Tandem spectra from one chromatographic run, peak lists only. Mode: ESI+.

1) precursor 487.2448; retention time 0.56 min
tall (>50%): 487.2415. medium (15-50%): 427.0183, 426.9704, 232.9811, 195.0354, 59.0638. short (<15%): 478.8410, 469.3212, 452.2678, 447.2912, 443.1271, 442.2234, 433.2705, 324.9155, 321.2075, 217.0145, 202.2140, 201.0472, 146.8674, 101.1123, 100.1161, 73.0778.

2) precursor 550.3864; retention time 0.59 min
tall (>50%): 550.3884. medium (15-50%): 541.8715. short (<15%): 542.3762, 536.4244, 533.3077, 532.3808, 492.3885, 420.3380, 392.3059, 378.2794, 362.2941, 360.3163, 360.3077, 348.2726, 334.2420, 316.2855, 312.7401, 304.2493, 290.7283, 235.1857, 212.2386, 133.0868.

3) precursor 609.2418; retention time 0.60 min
tall (>50%): 609.2443, 195.0354. medium (15-50%): 235.1794. short (<15%): 600.9102, 591.3824, 549.1582, 549.1053, 404.3344, 317.1725, 134.9813, 133.0906, 116.9668.

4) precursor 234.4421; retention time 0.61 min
tall (>50%): 86.0993. short (<15%): 58.0696.

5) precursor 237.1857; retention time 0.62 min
tall (>50%): 237.1876, 87.1023, 86.0993. medium (15-50%): 88.1052. short (<15%): 195.0363, 116.9693, 59.0722, 58.0691.

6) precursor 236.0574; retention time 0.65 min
tall (>50%): 87.1017, 86.0989. medium (15-50%): 58.0698. short (<15%): 59.0724.

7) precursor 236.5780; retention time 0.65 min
tall (>50%): 87.1020, 86.0990. short (<15%): 59.0726, 58.0695.

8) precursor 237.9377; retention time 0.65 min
tall (>50%): 87.1017, 86.0982. medium (15-50%): 88.1054. short (<15%): 196.0390, 195.0380, 117.9704, 116.9692, 89.1089, 59.0730, 58.0678.

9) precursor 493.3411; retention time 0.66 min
tall (>50%): 259.1691, 258.1659, 257.1631. medium (15-50%): 493.3405. short (<15%): 259.0653.

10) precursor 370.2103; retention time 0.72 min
tall (>50%): 370.2138, 312.1604, 59.0639. medium (15-50%): 227.0706. short (<15%): 335.2951, 335.2597, 214.1802, 199.0751, 197.0605, 169.0651, 141.0707, 112.0774.

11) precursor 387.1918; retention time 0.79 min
tall (>50%): 387.1940, 331.1306. medium (15-50%): 370.1852, 175.0152. short (<15%): 369.3049, 369.0386, 352.2885, 328.1780, 327.0780, 314.1240, 313.1205, 275.0665, 235.1813, 231.0789, 195.0359, 193.0214, 173.1293, 148.0584, 116.9681, 59.0641.

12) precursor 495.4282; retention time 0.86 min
tall (>50%): 495.4268. medium (15-50%): 437.3756. short (<15%): 493.8754, 477.3541, 477.1870, 460.3916, 454.8651, 437.2463, 435.2422, 435.1736, 435.1254, 420.3484, 419.3609, 402.3418, 385.3081, 384.3257, 367.2928, 261.1261, 233.1558, 195.0341, 59.0638.

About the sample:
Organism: Homo sapiens
Material: white subcutaneous adipose tissue
Method: QTOF positive mode
Project: Metabolomics Workbench ST000662 - GNPS - Lipidomics of hormone-sensitive lipase variants
Accession: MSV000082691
